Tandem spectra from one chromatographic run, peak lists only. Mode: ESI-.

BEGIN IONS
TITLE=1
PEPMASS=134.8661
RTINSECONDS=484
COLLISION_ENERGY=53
65.015 127
65.924 51
89.025 51
92.026 334
134.867 999
END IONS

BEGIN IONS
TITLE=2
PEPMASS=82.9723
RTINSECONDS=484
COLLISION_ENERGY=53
51.141 999
END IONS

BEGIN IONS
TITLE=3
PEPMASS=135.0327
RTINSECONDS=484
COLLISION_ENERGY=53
65.015 539
71.929 179
92.026 999
123.037 194
135.033 690
END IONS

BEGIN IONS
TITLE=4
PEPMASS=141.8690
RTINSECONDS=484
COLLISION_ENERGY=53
91.990 999
91.995 451
109.119 497
141.868 463
END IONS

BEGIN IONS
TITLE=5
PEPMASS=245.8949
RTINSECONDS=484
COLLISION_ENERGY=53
61.988 999
70.033 19
91.988 28
91.993 28
140.939 21
175.943 21
219.769 21
END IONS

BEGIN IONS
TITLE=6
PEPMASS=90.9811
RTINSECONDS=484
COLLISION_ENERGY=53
57.545 746
58.378 830
63.700 960
70.058 734
78.330 883
82.312 881
82.592 999
END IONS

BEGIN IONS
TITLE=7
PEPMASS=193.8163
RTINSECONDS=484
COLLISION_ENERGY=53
61.988 527
77.002 250
91.990 571
158.848 999
166.926 285
193.817 358
END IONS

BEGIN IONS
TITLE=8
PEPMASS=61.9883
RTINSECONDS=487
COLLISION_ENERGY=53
61.988 999
END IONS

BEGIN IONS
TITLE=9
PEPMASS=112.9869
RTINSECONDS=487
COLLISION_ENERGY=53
68.996 999
91.991 20
112.987 41
END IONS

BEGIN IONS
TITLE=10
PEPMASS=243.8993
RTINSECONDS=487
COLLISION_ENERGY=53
60.081 29
61.988 999
86.062 38
91.989 60
91.994 46
102.876 34
178.885 40
END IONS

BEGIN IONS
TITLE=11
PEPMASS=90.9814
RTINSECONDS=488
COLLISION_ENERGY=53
52.901 675
55.590 812
56.706 765
73.036 749
80.231 994
86.670 999
END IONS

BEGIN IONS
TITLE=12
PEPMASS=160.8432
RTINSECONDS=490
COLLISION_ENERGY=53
50.748 11
81.537 12
93.499 14
129.471 14
154.585 15
160.843 999
END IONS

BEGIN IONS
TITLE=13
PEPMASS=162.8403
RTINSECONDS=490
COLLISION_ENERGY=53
61.988 60
72.425 12
75.373 12
78.589 12
82.511 13
83.217 14
86.792 15
122.351 14
162.840 999
END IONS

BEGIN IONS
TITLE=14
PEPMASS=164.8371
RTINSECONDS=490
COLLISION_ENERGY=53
50.246 35
55.836 37
60.520 41
62.378 37
77.761 41
91.992 70
93.938 46
138.377 43
164.838 999
END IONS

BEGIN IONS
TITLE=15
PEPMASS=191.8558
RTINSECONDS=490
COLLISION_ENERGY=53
61.988 999
75.051 43
91.990 61
98.010 46
145.864 497
163.875 426
191.857 50
END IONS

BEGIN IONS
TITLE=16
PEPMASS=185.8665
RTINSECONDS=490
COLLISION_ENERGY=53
61.988 999
91.990 92
139.874 577
157.885 314
END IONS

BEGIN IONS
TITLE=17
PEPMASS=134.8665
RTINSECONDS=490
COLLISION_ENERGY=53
65.015 92
66.010 62
89.025 74
92.026 251
134.867 999
END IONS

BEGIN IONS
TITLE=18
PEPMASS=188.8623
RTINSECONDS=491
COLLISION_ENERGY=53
61.988 999
91.990 296
142.870 374
151.030 187
END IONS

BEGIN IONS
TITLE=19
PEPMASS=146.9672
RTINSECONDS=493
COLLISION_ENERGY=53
61.988 999
END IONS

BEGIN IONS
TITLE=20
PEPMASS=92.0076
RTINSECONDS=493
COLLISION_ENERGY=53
53.045 749
58.458 877
62.999 783
63.162 769
89.647 999
END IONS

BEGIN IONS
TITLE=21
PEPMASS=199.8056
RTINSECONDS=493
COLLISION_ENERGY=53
61.988 130
91.991 215
112.962 105
148.143 114
162.840 916
164.119 109
164.837 999
199.807 536
END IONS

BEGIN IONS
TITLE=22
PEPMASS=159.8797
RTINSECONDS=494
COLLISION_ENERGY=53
61.988 509
63.960 120
141.869 999
159.880 809
END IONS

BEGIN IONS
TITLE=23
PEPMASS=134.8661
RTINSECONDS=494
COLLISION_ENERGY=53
65.015 114
91.989 67
92.026 242
107.038 52
121.077 50
134.867 999
END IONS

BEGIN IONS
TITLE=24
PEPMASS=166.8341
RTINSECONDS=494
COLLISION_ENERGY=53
51.024 253
68.996 784
91.993 638
146.048 365
166.835 999
END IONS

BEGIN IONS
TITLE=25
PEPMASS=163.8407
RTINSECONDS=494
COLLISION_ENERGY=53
52.933 296
52.941 292
66.010 999
90.052 357
91.989 379
161.137 340
163.841 425
END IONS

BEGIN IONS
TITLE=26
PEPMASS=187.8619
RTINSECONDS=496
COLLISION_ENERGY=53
61.988 999
141.870 687
159.880 444
187.862 61
END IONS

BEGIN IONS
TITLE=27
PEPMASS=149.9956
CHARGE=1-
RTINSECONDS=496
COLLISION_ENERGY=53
91.991 504
102.905 331
106.006 450
149.996 999
END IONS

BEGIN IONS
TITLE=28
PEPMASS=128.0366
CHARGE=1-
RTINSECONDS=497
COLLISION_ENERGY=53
56.151 64
60.175 68
79.547 72
91.991 201
128.037 999
END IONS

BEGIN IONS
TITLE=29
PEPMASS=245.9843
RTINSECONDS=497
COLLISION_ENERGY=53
61.988 999
75.940 11
91.994 17
109.004 15
END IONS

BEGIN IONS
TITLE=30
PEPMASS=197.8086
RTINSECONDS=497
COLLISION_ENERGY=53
61.988 444
75.885 118
91.988 161
91.993 160
124.867 109
135.822 108
160.844 323
162.840 999
197.809 483
END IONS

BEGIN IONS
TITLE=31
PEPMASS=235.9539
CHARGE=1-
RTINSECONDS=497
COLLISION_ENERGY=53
61.988 999
89.030 21
93.963 20
99.082 22
117.092 20
144.121 20
END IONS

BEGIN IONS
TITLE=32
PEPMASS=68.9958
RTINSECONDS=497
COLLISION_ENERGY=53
51.685 739
52.164 792
52.287 753
55.983 999
57.340 870
61.016 754
END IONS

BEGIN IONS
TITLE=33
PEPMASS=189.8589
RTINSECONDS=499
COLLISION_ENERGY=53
57.888 38
59.937 36
61.988 999
62.074 37
143.866 545
161.877 373
END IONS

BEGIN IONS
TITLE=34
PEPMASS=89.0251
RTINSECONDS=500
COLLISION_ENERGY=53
83.496 46
83.799 36
89.025 999
END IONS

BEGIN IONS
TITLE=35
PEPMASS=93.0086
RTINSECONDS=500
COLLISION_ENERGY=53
65.014 999
93.010 853
END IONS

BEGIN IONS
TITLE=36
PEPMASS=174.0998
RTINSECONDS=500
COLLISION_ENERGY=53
75.013 569
80.038 288
91.991 411
151.078 407
155.949 445
156.077 999
174.100 782
END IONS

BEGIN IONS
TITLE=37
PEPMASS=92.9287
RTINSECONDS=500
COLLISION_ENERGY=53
65.014 658
82.112 475
92.929 999
END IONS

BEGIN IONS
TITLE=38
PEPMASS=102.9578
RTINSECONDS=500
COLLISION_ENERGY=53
50.709 272
61.988 999
62.489 321
98.623 344
END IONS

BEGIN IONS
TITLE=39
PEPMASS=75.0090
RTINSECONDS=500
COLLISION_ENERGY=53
50.189 225
52.498 244
57.991 235
60.080 195
70.626 256
75.009 999
END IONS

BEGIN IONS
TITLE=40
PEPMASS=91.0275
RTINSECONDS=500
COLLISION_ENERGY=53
50.025 999
53.996 887
74.272 940
END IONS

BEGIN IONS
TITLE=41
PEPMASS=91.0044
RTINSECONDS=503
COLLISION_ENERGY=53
59.544 803
66.467 843
82.700 999
END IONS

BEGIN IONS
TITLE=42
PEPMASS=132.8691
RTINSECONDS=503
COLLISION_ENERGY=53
68.996 440
71.014 206
113.978 64
115.005 163
132.869 999
END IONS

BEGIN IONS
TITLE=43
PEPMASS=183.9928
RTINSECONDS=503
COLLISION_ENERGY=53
60.903 60
68.996 999
69.999 570
112.987 105
113.990 339
165.121 79
166.036 78
END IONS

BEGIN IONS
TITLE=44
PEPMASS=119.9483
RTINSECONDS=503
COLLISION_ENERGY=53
56.752 33
61.988 999
66.788 26
84.018 31
91.990 53
99.354 30
END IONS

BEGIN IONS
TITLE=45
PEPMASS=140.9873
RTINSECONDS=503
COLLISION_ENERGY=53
68.676 846
79.054 942
85.912 896
116.123 985
132.250 999
END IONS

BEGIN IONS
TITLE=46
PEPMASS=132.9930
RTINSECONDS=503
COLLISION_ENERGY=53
68.996 999
71.014 419
115.005 336
END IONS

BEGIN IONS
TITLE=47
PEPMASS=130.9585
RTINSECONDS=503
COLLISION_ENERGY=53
50.692 583
51.961 559
57.877 621
70.852 630
91.989 999
108.227 694
115.847 895
END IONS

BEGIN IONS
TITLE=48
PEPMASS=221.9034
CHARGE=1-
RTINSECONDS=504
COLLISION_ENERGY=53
64.964 355
72.041 377
91.991 627
99.927 530
112.873 384
118.901 999
146.163 371
END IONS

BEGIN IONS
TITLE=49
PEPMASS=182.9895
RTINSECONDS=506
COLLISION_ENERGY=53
68.996 999
112.987 243
END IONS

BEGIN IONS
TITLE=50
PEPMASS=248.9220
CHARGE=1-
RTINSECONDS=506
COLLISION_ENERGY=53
61.988 231
91.991 210
99.927 999
157.947 157
END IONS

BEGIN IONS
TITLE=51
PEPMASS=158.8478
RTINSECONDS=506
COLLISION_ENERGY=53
50.505 166
61.988 179
68.635 209
158.849 999
END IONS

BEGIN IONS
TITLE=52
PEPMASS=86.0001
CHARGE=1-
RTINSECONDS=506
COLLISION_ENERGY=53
53.075 108
58.793 95
61.492 112
86.000 999
END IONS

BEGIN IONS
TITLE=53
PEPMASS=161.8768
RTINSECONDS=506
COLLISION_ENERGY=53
117.879 240
143.867 999
161.877 654
END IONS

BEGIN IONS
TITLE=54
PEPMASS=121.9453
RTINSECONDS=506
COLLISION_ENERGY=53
61.988 999
85.871 56
91.990 75
102.887 60
103.966 53
END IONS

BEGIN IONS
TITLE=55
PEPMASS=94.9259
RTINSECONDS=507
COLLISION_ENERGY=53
53.087 695
73.760 940
91.365 844
91.988 835
94.926 999
END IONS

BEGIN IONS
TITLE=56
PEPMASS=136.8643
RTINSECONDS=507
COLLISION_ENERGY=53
53.506 127
70.389 161
71.796 150
72.123 132
96.832 185
134.542 157
136.864 999
END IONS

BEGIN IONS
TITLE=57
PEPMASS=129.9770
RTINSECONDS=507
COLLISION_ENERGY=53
52.218 71
52.459 60
61.047 75
61.988 999
63.166 81
80.470 98
END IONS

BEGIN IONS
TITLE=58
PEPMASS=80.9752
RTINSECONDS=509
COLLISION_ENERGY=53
54.686 924
57.772 809
60.890 809
61.094 842
65.641 999
69.802 888
END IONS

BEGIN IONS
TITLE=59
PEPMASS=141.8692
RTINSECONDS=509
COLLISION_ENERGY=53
63.533 529
71.023 550
74.407 530
77.949 703
141.870 999
END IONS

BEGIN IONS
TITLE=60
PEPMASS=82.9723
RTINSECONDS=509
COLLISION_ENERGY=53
59.923 999
END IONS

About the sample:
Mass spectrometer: Thermo Q Exactive Orbitrap
This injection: run type: blank
Dataset: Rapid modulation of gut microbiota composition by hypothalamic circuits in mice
